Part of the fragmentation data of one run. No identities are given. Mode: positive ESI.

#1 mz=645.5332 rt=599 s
121.0763: 5 / 262.2404: 6 / 264.2553: 71 / 265.2574: 17 / 280.2514: 30 / 281.2554: 8 / 500.4830: 8 / 502.4944: 89 / 503.4977: 33 / 504.4994: 5 / 518.4910: 10 / 520.5056: 100 / 521.5103: 35 / 522.5184: 6 / 582.4583: 13 / 627.5215: 6 / 642.4780: 91 / 643.4832: 42

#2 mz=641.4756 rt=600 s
264.2551: 11 / 280.2502: 4 / 323.1897: 1 / 339.1860: 1 / 383.2119: 3 / 385.2278: 3 / 500.4817: 2 / 502.4962: 12 / 503.4998: 2 / 518.4896: 2 / 520.5058: 13 / 521.5093: 2 / 581.4537: 14 / 582.4559: 6 / 583.4641: 2 / 638.5343: 2 / 639.4604: 11 / 641.4752: 100

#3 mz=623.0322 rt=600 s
269.9209: 4 / 287.9372: 4 / 289.9332: 4 / 331.9428: 8 / 351.9528: 7 / 353.9455: 4 / 393.9633: 17 / 413.9706: 13 / 415.9634: 11 / 455.9815: 14 / 457.9838: 5 / 475.9881: 18 / 477.9854: 28 / 540.0038: 78 / 541.0079: 9 / 558.0139: 21 / 621.4572: 7 / 623.0317: 100

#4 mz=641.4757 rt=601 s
264.2560: 9 / 280.2506: 4 / 323.1876: 1 / 325.2065: 1 / 383.2095: 3 / 385.2284: 4 / 500.4778: 2 / 502.4955: 13 / 518.4868: 2 / 520.5084: 12 / 521.5105: 2 / 579.4372: 2 / 581.4539: 13 / 582.4562: 6 / 638.5362: 2 / 639.4602: 12 / 639.5365: 2 / 641.4756: 100

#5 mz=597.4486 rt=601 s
219.0459: 2 / 308.2009: 5 / 309.2060: 2 / 310.2138: 6 / 323.1893: 3 / 339.1857: 4 / 340.1867: 2 / 341.1988: 24 / 342.2036: 6 / 343.2133: 4 / 473.3909: 4 / 553.4608: 3 / 579.4365: 9 / 580.4415: 4 / 594.4554: 2 / 594.5371: 2 / 595.4331: 43 / 597.4481: 100

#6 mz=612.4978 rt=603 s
84.9991: 1 / 107.0598: 1 / 135.0935: 1 / 200.1460: 2 / 297.1949: 1 / 328.2559: 1 / 332.2437: 1 / 341.2000: 1 / 355.2098: 1 / 357.1907: 2 / 359.2147: 1 / 594.4838: 1 / 609.4478: 5 / 609.6768: 2 / 610.4132: 1 / 610.4531: 2 / 610.5070: 1 / 612.4966: 100

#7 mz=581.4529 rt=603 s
107.0584: 8 / 133.0774: 7 / 145.0779: 6 / 147.0936: 6 / 159.0961: 8 / 171.0975: 5 / 173.1128: 5 / 197.1144: 6 / 211.1315: 8 / 267.1967: 23 / 284.2262: 7 / 285.2088: 9 / 323.1885: 9 / 325.2035: 52 / 326.2078: 12 / 578.4249: 5 / 579.4380: 21 / 581.4529: 100

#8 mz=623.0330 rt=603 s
84.9988: 5 / 331.9452: 9 / 351.9501: 6 / 369.1974: 6 / 393.9631: 15 / 413.9711: 10 / 415.9682: 7 / 455.9852: 14 / 457.9787: 6 / 475.9906: 18 / 477.9842: 30 / 540.0042: 80 / 541.0049: 9 / 558.0182: 26 / 619.4776: 5 / 620.4710: 11 / 621.4634: 8 / 623.0324: 100

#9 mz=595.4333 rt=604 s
339.1839: 1 / 341.1997: 1 / 592.4075: 1 / 593.4172: 1 / 595.4329: 100

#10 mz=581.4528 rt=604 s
107.0589: 15 / 133.0778: 7 / 145.0789: 6 / 147.0941: 7 / 159.0953: 13 / 171.0969: 9 / 173.1119: 8 / 185.1130: 6 / 197.1139: 5 / 211.1312: 9 / 225.1483: 7 / 267.1974: 25 / 284.2250: 11 / 285.2105: 11 / 325.2036: 100 / 326.2072: 23 / 579.4351: 12 / 581.4524: 80

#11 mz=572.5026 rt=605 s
105.0424: 60 / 109.0748: 48 / 121.0764: 60 / 125.0709: 86 / 145.0791: 52 / 147.0958: 100 / 159.0947: 56 / 161.1116: 60 / 171.0979: 77 / 173.1114: 64 / 175.1299: 45 / 185.1157: 48 / 211.1292: 45 / 257.2108: 46 / 267.1980: 93 / 285.2084: 60 / 569.4373: 60 / 570.5113: 48

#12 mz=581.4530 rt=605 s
107.0587: 17 / 119.0600: 4 / 121.0764: 4 / 133.0773: 6 / 145.0783: 5 / 147.0938: 5 / 159.0957: 8 / 171.0963: 4 / 173.1124: 5 / 211.1308: 4 / 267.1972: 9 / 284.2255: 3 / 285.2099: 3 / 325.2033: 100 / 326.2068: 23 / 579.4371: 6 / 581.4523: 56

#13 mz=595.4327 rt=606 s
308.1996: 1 / 339.1827: 1 / 341.1988: 1 / 343.2110: 1 / 592.4786: 1 / 592.6725: 1 / 593.4375: 1 / 593.6788: 1 / 595.4330: 100

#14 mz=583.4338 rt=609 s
105.0439: 1 / 107.0587: 6 / 119.0602: 1 / 133.0771: 2 / 145.0787: 1 / 147.0933: 2 / 159.0949: 2 / 171.0961: 1 / 185.1131: 1 / 199.1286: 1 / 267.1986: 3 / 285.2081: 1 / 325.2035: 35 / 326.2069: 7 / 327.2113: 1 / 580.4402: 8 / 581.4520: 31 / 583.4324: 100

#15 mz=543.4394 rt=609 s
133.0774: 9 / 137.0727: 8 / 147.0945: 8 / 149.0737: 21 / 159.0976: 12 / 165.0700: 100 / 166.0727: 12 / 167.0494: 9 / 177.0717: 16 / 191.0874: 16 / 203.0881: 26 / 205.1062: 20 / 217.1056: 13 / 231.1222: 20 / 267.1981: 8 / 269.1768: 9 / 287.1875: 20 / 541.4198: 13

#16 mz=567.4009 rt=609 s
187.0174: 100 / 188.0203: 11 / 205.0305: 5 / 286.2227: 4 / 313.2039: 3 / 403.3481: 18 / 404.3524: 4 / 564.6069: 4 / 565.4219: 39 / 567.4036: 23

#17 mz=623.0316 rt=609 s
84.9999: 6 / 289.9298: 6 / 331.9449: 11 / 339.1851: 6 / 351.9515: 5 / 369.1971: 8 / 393.9636: 18 / 413.9721: 13 / 415.9652: 11 / 455.9852: 17 / 475.9886: 15 / 477.9849: 40 / 540.0042: 83 / 541.0093: 9 / 558.0173: 30 / 620.4686: 7 / 621.4498: 31 / 623.0319: 100

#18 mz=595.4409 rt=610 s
145.0791: 2 / 159.0944: 2 / 173.1100: 2 / 308.1980: 2 / 310.2153: 4 / 325.2004: 4 / 337.1672: 2 / 339.1832: 8 / 341.1976: 11 / 343.2140: 7 / 499.3719: 3 / 592.4072: 6 / 592.4772: 6 / 592.6691: 4 / 593.4496: 24 / 593.5146: 2 / 593.6779: 3 / 595.4384: 100

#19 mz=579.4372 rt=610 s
107.0584: 3 / 133.0769: 1 / 145.0787: 1 / 147.0944: 1 / 159.0953: 2 / 173.1112: 2 / 197.1124: 1 / 211.1307: 1 / 267.1975: 3 / 284.2249: 1 / 285.2105: 1 / 323.1859: 3 / 325.2035: 20 / 326.2072: 3 / 327.2195: 1 / 576.4939: 2 / 577.4273: 2 / 579.4370: 100

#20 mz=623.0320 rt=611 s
84.9993: 11 / 125.9677: 4 / 289.9337: 7 / 331.9422: 9 / 339.1852: 6 / 351.9517: 6 / 367.2124: 4 / 393.9633: 16 / 413.9706: 10 / 415.9663: 9 / 455.9826: 20 / 475.9886: 14 / 477.9849: 27 / 540.0037: 79 / 541.0071: 8 / 558.0150: 24 / 621.4455: 20 / 623.0314: 100

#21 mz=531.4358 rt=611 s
95.0573: 1 / 145.0808: 1 / 157.0786: 1 / 162.8844: 1 / 163.1290: 1 / 199.0943: 1 / 217.1788: 1 / 262.2391: 11 / 294.2655: 1 / 295.1804: 1 / 363.1688: 1 / 403.3030: 1 / 417.3291: 1 / 511.4065: 1 / 528.4067: 3 / 528.4797: 2 / 529.4188: 28 / 531.4354: 100

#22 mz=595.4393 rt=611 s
107.0585: 2 / 283.1527: 2 / 309.2064: 5 / 310.2161: 6 / 339.1831: 13 / 340.1874: 3 / 341.1992: 6 / 342.2070: 2 / 343.2145: 2 / 369.2293: 2 / 499.3757: 9 / 537.4225: 2 / 581.4119: 3 / 592.4043: 3 / 592.6713: 2 / 593.4527: 19 / 593.6835: 2 / 595.4362: 100

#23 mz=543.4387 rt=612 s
147.0942: 7 / 149.0737: 14 / 159.0965: 6 / 165.0701: 100 / 166.0741: 11 / 177.0710: 14 / 187.0932: 5 / 189.0724: 5 / 189.1084: 6 / 191.0874: 12 / 203.0892: 21 / 205.1052: 22 / 217.1048: 8 / 231.1216: 15 / 259.1550: 8 / 267.1964: 6 / 287.1880: 19 / 541.4200: 10

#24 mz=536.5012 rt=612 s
250.2388: 8 / 256.2493: 4 / 262.2392: 100 / 263.2425: 22 / 280.2504: 19 / 281.2535: 4 / 518.4894: 3 / 533.4504: 3

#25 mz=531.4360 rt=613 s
250.2379: 6 / 256.2500: 4 / 262.2388: 100 / 280.2491: 16 / 529.4196: 29 / 531.4365: 75

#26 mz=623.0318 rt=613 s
84.9994: 5 / 147.0945: 5 / 331.9454: 8 / 351.9526: 5 / 393.9637: 19 / 413.9706: 7 / 415.9678: 11 / 455.9813: 16 / 475.9875: 14 / 477.9846: 29 / 540.0034: 75 / 541.0062: 8 / 558.0132: 26 / 558.4836: 36 / 559.4889: 6 / 563.4423: 6 / 621.4495: 23 / 623.0322: 100

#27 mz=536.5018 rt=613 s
94.0370: 3 / 250.2380: 8 / 256.2496: 3 / 262.2391: 100 / 263.2425: 21 / 280.2509: 18 / 281.2532: 3

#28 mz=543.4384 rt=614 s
149.0732: 17 / 163.0902: 6 / 165.0702: 100 / 166.0737: 8 / 177.0716: 16 / 189.0723: 6 / 189.1080: 8 / 191.0870: 14 / 199.0956: 5 / 203.0883: 21 / 205.1054: 20 / 213.1095: 5 / 217.1048: 11 / 231.1216: 17 / 259.1577: 7 / 269.1773: 8 / 287.1878: 17 / 543.4373: 5

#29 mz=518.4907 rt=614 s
94.0368: 4 / 250.2377: 8 / 256.2501: 4 / 262.2391: 100 / 263.2432: 24 / 280.2504: 19 / 281.2544: 7

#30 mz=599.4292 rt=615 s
199.1296: 4 / 219.0452: 10 / 285.1706: 4 / 309.2068: 17 / 310.2121: 13 / 311.2206: 4 / 341.1985: 12 / 343.2221: 4 / 499.3743: 13 / 500.3761: 4 / 537.4240: 9 / 541.3886: 5 / 579.4422: 8 / 580.4497: 4 / 581.4183: 20 / 582.4207: 11 / 596.4484: 40 / 597.4493: 100

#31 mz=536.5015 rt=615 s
250.2383: 6 / 256.2506: 3 / 262.2393: 100 / 263.2424: 22 / 264.2504: 3 / 280.2505: 19 / 281.2525: 5 / 282.2649: 6 / 518.4896: 3 / 533.4512: 4 / 534.4518: 4

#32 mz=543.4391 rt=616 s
95.0569: 9 / 121.0777: 7 / 149.0736: 10 / 165.0708: 100 / 166.0717: 16 / 177.0712: 14 / 189.0709: 11 / 189.1086: 8 / 191.0869: 23 / 203.0878: 23 / 203.1241: 8 / 205.1057: 25 / 217.1037: 7 / 231.1225: 20 / 259.1541: 10 / 287.1884: 15 / 541.4168: 19 / 543.4374: 15

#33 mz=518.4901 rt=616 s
94.0354: 5 / 95.0571: 5 / 119.0635: 6 / 181.0622: 7 / 201.1457: 6 / 250.2362: 7 / 256.2479: 6 / 261.1667: 11 / 262.2396: 100 / 263.2435: 13 / 280.2142: 7 / 280.2509: 14 / 281.2045: 6 / 311.1368: 6 / 515.3610: 13 / 515.4003: 11 / 516.3633: 15 / 516.4319: 10

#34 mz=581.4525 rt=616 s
147.0928: 4 / 175.0900: 4 / 301.2051: 14 / 321.1751: 5 / 322.1778: 8 / 323.1862: 33 / 324.1912: 6 / 325.2040: 12 / 326.2096: 3 / 327.2180: 11 / 578.4260: 71 / 579.4343: 100 / 581.4518: 80

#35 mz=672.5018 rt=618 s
107.0590: 2 / 150.0692: 3 / 175.1279: 4 / 218.1319: 3 / 352.2507: 33 / 353.2555: 8 / 354.2676: 4 / 416.2533: 71 / 417.2562: 18 / 418.2503: 3 / 533.4490: 5 / 608.5002: 24 / 609.5054: 11 / 610.5090: 4 / 614.5101: 5 / 669.5028: 9 / 670.5367: 11 / 672.4993: 100

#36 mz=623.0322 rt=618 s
84.9983: 5 / 331.9453: 9 / 339.1823: 7 / 351.9539: 5 / 365.1996: 5 / 393.9632: 16 / 413.9690: 13 / 415.9655: 11 / 416.9531: 5 / 455.9818: 17 / 475.9868: 19 / 477.9867: 32 / 540.0041: 84 / 541.0106: 6 / 558.0139: 27 / 561.4261: 6 / 621.4478: 17 / 623.0330: 100

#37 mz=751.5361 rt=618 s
91.0110: 1 / 239.2210: 1 / 311.2444: 1 / 313.2664: 1 / 314.2621: 1 / 383.3585: 1 / 475.3241: 1 / 495.2902: 9 / 496.2923: 2 / 497.3063: 17 / 498.3135: 5 / 499.3098: 1 / 581.4538: 1 / 582.4634: 1 / 748.5566: 1 / 748.5898: 1 / 749.5259: 2 / 751.5362: 100

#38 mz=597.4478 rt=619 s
109.0753: 8 / 147.0942: 8 / 159.0954: 14 / 173.1126: 10 / 197.1134: 11 / 211.1323: 10 / 267.1971: 25 / 310.2131: 15 / 339.1850: 18 / 341.2016: 21 / 342.2355: 9 / 343.2133: 12 / 429.3266: 8 / 594.4580: 9 / 594.5467: 14 / 595.4412: 68 / 595.5563: 8 / 597.4509: 100

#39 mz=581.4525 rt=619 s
145.0790: 1 / 157.0798: 1 / 197.1123: 1 / 237.0996: 1 / 282.2689: 1 / 299.2950: 1 / 300.3127: 1 / 301.2034: 1 / 323.1882: 7 / 324.1889: 2 / 325.2037: 4 / 326.2113: 2 / 327.2200: 3 / 578.4247: 6 / 579.4373: 27 / 581.4530: 100

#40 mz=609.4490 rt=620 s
119.0606: 1 / 121.0765: 1 / 133.0788: 1 / 351.1848: 1 / 353.2002: 20 / 354.2035: 5 / 355.2134: 1 / 607.4543: 1 / 609.4493: 100

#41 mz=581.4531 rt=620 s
107.0574: 1 / 135.0930: 1 / 145.0797: 1 / 157.0779: 1 / 173.1103: 1 / 267.2012: 1 / 301.2023: 1 / 322.1742: 1 / 323.1871: 3 / 324.1923: 1 / 325.2021: 4 / 326.2042: 1 / 327.2177: 2 / 578.4322: 2 / 579.4365: 15 / 581.4524: 100

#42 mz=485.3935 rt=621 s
101.0445: 5 / 121.0752: 4 / 151.0554: 5 / 165.1063: 8 / 175.0920: 4 / 179.0452: 5 / 181.0649: 4 / 192.0978: 4 / 202.1302: 4 / 255.1047: 4 / 423.2252: 4 / 483.2593: 9 / 483.2983: 6 / 485.3918: 100

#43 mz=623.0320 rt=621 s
289.9309: 5 / 290.9144: 5 / 323.1886: 7 / 331.9460: 8 / 351.9529: 5 / 393.9626: 15 / 413.9707: 12 / 415.9660: 11 / 455.9828: 16 / 475.9909: 20 / 477.9842: 31 / 540.0052: 88 / 541.0063: 9 / 558.0139: 28 / 561.4261: 8 / 620.5230: 5 / 621.4480: 19 / 623.0330: 100

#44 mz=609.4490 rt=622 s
353.2003: 21 / 354.2051: 6 / 355.2103: 1 / 607.4326: 2 / 609.4488: 100

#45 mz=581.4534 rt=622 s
93.0437: 1 / 107.0563: 1 / 109.0731: 1 / 119.0605: 1 / 133.0781: 1 / 145.0788: 1 / 147.0939: 1 / 267.1983: 1 / 282.2665: 1 / 323.1860: 4 / 325.2031: 8 / 326.2069: 2 / 327.2173: 4 / 329.2339: 1 / 578.4212: 2 / 579.3566: 1 / 579.4375: 20 / 581.4526: 100

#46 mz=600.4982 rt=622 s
133.0778: 13 / 157.0806: 15 / 159.0949: 23 / 171.0968: 17 / 173.1126: 25 / 183.0970: 15 / 185.1101: 14 / 187.1286: 15 / 197.1123: 14 / 211.1352: 12 / 225.1497: 15 / 267.1968: 48 / 341.2000: 26 / 343.2149: 26 / 540.4674: 12 / 581.4564: 14 / 597.4541: 100 / 598.4514: 79

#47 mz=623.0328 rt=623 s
84.9982: 7 / 289.9302: 7 / 331.9424: 10 / 351.9527: 8 / 393.9641: 19 / 413.9724: 13 / 415.9652: 10 / 455.9828: 20 / 475.9951: 13 / 477.9849: 31 / 540.0031: 75 / 541.0068: 8 / 558.0132: 26 / 563.4401: 7 / 619.5303: 5 / 620.5220: 7 / 621.4525: 13 / 623.0316: 100

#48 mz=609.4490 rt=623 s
121.0763: 1 / 133.0782: 2 / 145.0780: 2 / 159.0969: 2 / 173.1112: 2 / 185.1149: 2 / 225.1478: 3 / 253.1810: 1 / 341.1976: 2 / 351.1835: 3 / 352.1906: 3 / 353.2000: 27 / 354.2024: 8 / 355.2107: 2 / 549.4311: 3 / 606.4592: 2 / 607.4335: 23 / 609.4490: 100

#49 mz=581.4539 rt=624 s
81.0410: 4 / 121.0775: 3 / 149.0766: 3 / 282.2718: 4 / 323.1873: 22 / 324.1928: 4 / 325.2051: 19 / 326.2054: 4 / 327.1838: 5 / 327.2190: 6 / 329.2315: 3 / 578.4286: 10 / 578.5844: 2 / 578.6581: 3 / 579.3268: 3 / 579.3738: 4 / 579.4381: 74 / 581.4521: 100

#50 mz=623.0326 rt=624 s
84.9990: 7 / 323.1870: 7 / 331.9427: 7 / 339.1857: 6 / 393.9663: 12 / 413.9696: 12 / 415.9679: 9 / 455.9838: 16 / 475.9917: 14 / 477.9862: 33 / 540.0037: 80 / 541.0047: 6 / 558.0164: 26 / 563.4426: 11 / 619.5336: 8 / 620.5349: 9 / 621.4501: 8 / 623.0305: 100

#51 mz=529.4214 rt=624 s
77.0583: 3 / 137.0344: 3 / 274.1967: 3 / 276.2548: 6 / 513.3674: 5 / 526.5734: 3 / 527.4012: 10 / 527.4478: 4 / 529.4189: 100

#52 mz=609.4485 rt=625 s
107.0590: 2 / 119.0592: 2 / 133.0776: 3 / 145.0784: 3 / 157.0798: 2 / 159.0951: 3 / 169.0819: 3 / 185.1147: 2 / 197.1140: 2 / 199.1317: 2 / 225.1469: 4 / 253.1816: 3 / 325.2044: 2 / 341.1991: 4 / 353.1998: 33 / 354.2039: 7 / 607.4340: 9 / 609.4483: 100

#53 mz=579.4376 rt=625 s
121.0749: 2 / 135.0938: 2 / 145.0809: 3 / 173.1124: 2 / 262.2354: 2 / 267.2022: 2 / 301.2030: 2 / 320.2492: 4 / 321.1754: 3 / 323.1892: 9 / 325.2031: 21 / 326.2072: 3 / 327.1900: 2 / 327.2185: 4 / 576.4834: 5 / 577.4218: 22 / 577.4914: 6 / 579.4374: 100

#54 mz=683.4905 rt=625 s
84.9982: 35 / 339.1831: 9 / 339.2474: 8 / 367.2172: 17 / 367.2760: 12 / 383.2537: 8 / 384.2475: 9 / 399.2450: 19 / 400.2534: 10 / 401.2243: 16 / 427.2421: 29 / 428.2439: 10 / 517.3843: 17 / 623.4657: 17 / 680.5138: 13 / 680.5769: 29 / 681.5091: 100 / 681.5922: 24

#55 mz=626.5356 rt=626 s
84.9994: 21 / 147.0946: 5 / 159.0949: 6 / 297.1967: 8 / 311.2110: 11 / 323.1888: 24 / 324.1907: 7 / 341.1979: 10 / 367.2176: 9 / 563.4440: 16 / 564.4462: 10 / 565.4511: 5 / 623.0303: 30 / 623.4648: 54 / 624.0339: 9 / 624.4685: 38 / 624.5186: 30 / 626.5349: 100

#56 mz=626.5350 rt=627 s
84.9992: 20 / 99.0164: 7 / 147.0940: 4 / 297.1960: 8 / 311.2089: 6 / 323.1885: 7 / 339.2422: 4 / 341.1985: 4 / 367.2163: 8 / 369.2278: 6 / 563.4440: 13 / 564.4443: 9 / 623.0309: 18 / 623.4658: 46 / 624.0340: 9 / 624.4728: 34 / 624.5179: 29 / 626.5360: 100

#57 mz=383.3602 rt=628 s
81.0413: 20 / 95.0575: 46 / 105.0425: 26 / 107.0580: 29 / 109.0751: 37 / 119.0588: 20 / 121.0769: 24 / 133.0770: 20 / 135.0926: 34 / 147.0950: 100 / 148.0997: 21 / 149.1097: 24 / 159.0958: 22 / 161.1109: 78 / 162.1140: 16 / 175.1284: 26 / 215.1617: 20 / 383.3601: 40

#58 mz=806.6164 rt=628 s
184.0548: 1 / 803.5909: 1 / 804.6121: 1 / 806.6160: 100

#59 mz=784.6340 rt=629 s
259.2289: 18 / 260.2310: 3 / 276.2560: 100 / 277.2585: 24 / 294.2665: 11 / 328.3115: 18 / 329.3149: 4 / 394.3619: 6 / 406.3627: 4 / 424.3719: 18 / 425.3738: 4 / 586.5540: 35 / 587.5585: 17 / 588.5679: 9 / 604.5659: 19 / 605.5670: 8 / 766.6203: 10 / 767.6249: 6

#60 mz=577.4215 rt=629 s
321.1744: 1 / 323.1869: 1 / 325.2029: 1 / 575.4567: 1 / 577.4215: 100

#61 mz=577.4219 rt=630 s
321.1715: 1 / 325.2025: 1 / 577.4215: 100

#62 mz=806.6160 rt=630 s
496.3248: 1 / 738.5732: 1 / 803.6168: 1 / 804.6295: 1 / 806.6158: 100

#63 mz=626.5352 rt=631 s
74.0665: 5 / 84.9992: 11 / 99.0163: 7 / 144.0809: 4 / 189.1454: 3 / 311.2082: 7 / 327.2192: 21 / 341.1988: 5 / 353.2043: 4 / 367.2155: 23 / 368.2204: 6 / 369.2324: 4 / 563.4406: 8 / 623.0342: 21 / 623.4646: 100 / 624.0376: 9 / 624.4697: 55 / 626.5345: 70

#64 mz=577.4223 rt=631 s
321.1731: 1 / 325.2037: 2 / 575.4142: 1 / 575.4660: 1 / 577.4219: 100

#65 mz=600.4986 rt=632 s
119.0596: 26 / 133.0790: 25 / 145.0822: 27 / 147.0939: 46 / 163.0544: 54 / 177.0707: 46 / 179.1227: 38 / 225.1475: 23 / 253.1810: 24 / 281.1783: 32 / 299.1923: 25 / 303.2224: 26 / 341.2040: 22 / 343.2152: 100 / 344.2211: 25 / 541.4529: 26 / 597.4563: 91 / 598.4590: 70

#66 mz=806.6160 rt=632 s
358.3071: 1 / 395.2841: 1 / 482.3215: 1 / 499.3369: 4 / 500.3440: 2 / 566.5660: 1 / 614.5396: 2 / 615.5597: 1 / 729.5899: 1 / 738.5735: 12 / 739.5724: 6 / 740.5678: 2 / 741.5920: 1 / 803.5859: 4 / 803.6473: 3 / 804.6121: 3 / 804.6866: 1 / 806.6140: 100

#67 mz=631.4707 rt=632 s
251.0748: 7 / 269.1737: 9 / 327.2192: 100 / 328.2239: 18 / 375.2154: 4 / 560.4982: 18 / 561.5065: 11 / 628.4895: 6 / 628.5416: 16 / 629.4763: 16 / 629.5174: 14

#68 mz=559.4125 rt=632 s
83.0576: 5 / 95.0573: 7 / 121.0757: 6 / 147.0939: 10 / 149.0728: 6 / 159.0957: 12 / 161.0762: 6 / 187.1298: 5 / 227.1611: 5 / 266.2703: 7 / 284.2811: 14 / 302.2717: 9 / 303.1823: 100 / 304.1835: 11 / 307.1923: 14 / 538.5180: 10 / 556.4547: 8 / 557.4506: 34

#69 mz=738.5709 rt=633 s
136.0503: 2 / 146.9853: 3 / 315.1857: 7 / 316.1888: 2 / 358.3006: 25 / 359.3045: 7 / 360.3114: 3 / 407.2814: 2 / 408.2927: 3 / 482.3236: 32 / 483.3311: 9 / 484.3225: 4 / 614.5484: 31 / 615.5516: 15 / 663.5239: 4 / 664.5286: 5 / 665.5339: 2 / 738.5707: 100

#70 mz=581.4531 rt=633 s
109.0762: 3 / 123.0176: 2 / 133.0773: 2 / 264.2550: 3 / 282.2649: 2 / 294.2339: 1 / 323.1875: 5 / 325.2032: 24 / 326.2078: 5 / 327.2200: 6 / 578.4249: 26 / 578.5123: 2 / 578.5886: 3 / 578.6557: 3 / 579.3652: 2 / 579.4370: 23 / 579.5913: 2 / 581.4539: 100

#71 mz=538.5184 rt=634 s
252.2547: 11 / 264.2552: 100 / 265.2585: 19 / 282.2665: 16 / 283.2691: 4 / 520.5084: 3

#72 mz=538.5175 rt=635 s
252.2544: 11 / 264.2553: 100 / 265.2584: 21 / 282.2660: 14 / 283.2702: 3

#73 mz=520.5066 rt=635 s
252.2539: 8 / 264.2550: 100 / 265.2578: 20 / 282.2660: 15 / 520.5056: 3

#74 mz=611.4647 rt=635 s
84.9998: 2 / 107.0615: 2 / 109.0748: 3 / 133.0779: 2 / 296.3224: 3 / 325.1971: 2 / 341.1999: 2 / 353.1999: 3 / 355.2168: 24 / 356.2219: 5 / 357.2304: 8 / 592.5987: 2 / 608.4788: 2 / 608.6694: 9 / 609.3400: 2 / 609.4818: 21 / 609.6741: 8 / 611.4647: 100

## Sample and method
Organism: Sarcophyton glaucum
MS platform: maXis
Genotype: clade D
Extract: dichloromethane-methanol (1:1)
Material: soft coral tissue, dried
Method: C18 reverse phase, ESI positive, maXis
Latitude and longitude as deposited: 7.08 N, 134.26 E
Project: Sarcophyton coral samples from Palau
